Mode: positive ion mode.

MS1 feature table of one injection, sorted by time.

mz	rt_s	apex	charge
280.228	703	4.5e1	-
619.242	703	3.2e1	-
113.018	704	2.0e1	-
154.985	704	1.5e1	-
335.135	704	1.8e1	-
525.246	704	1.4e1	-
110.021	705	3.3e1	-
182.972	705	2.3e1	-
128.954	705	2.0e1	-
280.223	705	6.2e1	-
524.258	705	2.2e1	-
139.989	706	3.7e1	-
112.524	706	1.5e1	-
454.265	706	6.6e1	-
478.260	706	3.3e1	-
158.962	707	5.1e1	-
184.984	707	2.9e1	-
504.241	707	2.6e1	-
335.135	707	2.2e1	-
113.966	708	3.3e1	-
561.157	708	1.6e1	-
112.521	708	1.4e1	-
353.143	708	1.4e1	-
143.962	709	3.2e1	-
520.309	709	2.7e1	-
350.141	709	1.5e1	-
128.955	710	1.8e1	-
139.992	711	4.3e1	-
490.233	712	5.3e1	-
839.433	712	2.3e1	-
241.882	712	1.6e1	-
473.220	712	1.4e1	-
529.217	714	6.2e1	-
469.103	714	1.9e1	-
490.228	714	5.2e1	-
113.969	714	3.3e1	-
472.221	714	3.2e1	-
415.200	714	2.4e1	-
434.213	715	2.6e1	-
143.960	715	2.5e1	-
128.950	715	1.6e1	-
261.212	715	3.2e1	-
113.018	715	1.6e1	-
110.022	716	2.8e1	-
253.039	716	2.4e1	-
839.420	717	1.8e1	-
433.210	718	6.4e1	-
141.958	718	2.3e1	-
277.219	718	1.4e1	-
677.311	719	2.9e1	-
440.324	719	1.6e1	-
415.206	719	2.7e1	-
520.313	719	1.6e1	-
141.962	720	3.4e1	-
158.000	720	2.1e1	-
130.972	720	2.1e1	-
545.347	721	2.9e1	-
154.987	721	2.0e1	-
130.968	722	1.6e1	-
111.523	722	3.1e1	-
445.282	725	2.3e1	-
115.969	725	2.7e1	-
158.004	725	2.4e1	-
499.326	726	1.7e1	-
581.247	726	1.7e1	-
653.181	726	1.4e1	-
184.981	728	3.7e1	-
141.001	728	1.8e1	-
158.965	728	4.4e1	1
278.169	728	1.4e1	-
297.130	729	2.1e1	-
437.262	729	1.7e1	-
545.352	729	2.4e1	-
100.016	729	1.6e1	-
476.250	730	1.4e1	-
277.174	730	7.8e1	-
158.003	730	2.0e1	-
619.238	731	5.0e1	-
158.960	731	4.8e1	-
112.517	731	1.9e1	-
262.137	731	2.2e1	-
434.214	731	1.4e1	-
480.279	732	4.0e1	-
598.246	732	4.0e1	-
499.301	732	2.8e1	-
651.181	732	1.9e1	-
653.188	732	1.7e1	-
337.252	732	2.8e1	-
653.162	732	1.8e1	-
519.287	733	1.6e1	-
538.270	733	1.5e1	-
111.986	733	1.7e1	-
650.153	734	1.3e1	-
241.877	734	1.8e1	-
111.524	735	3.3e1	-
295.215	735	3.1e1	-
433.213	736	6.5e1	-
489.120	736	2.1e1	-
295.223	736	2.0e1	-
101.076	736	1.5e1	-
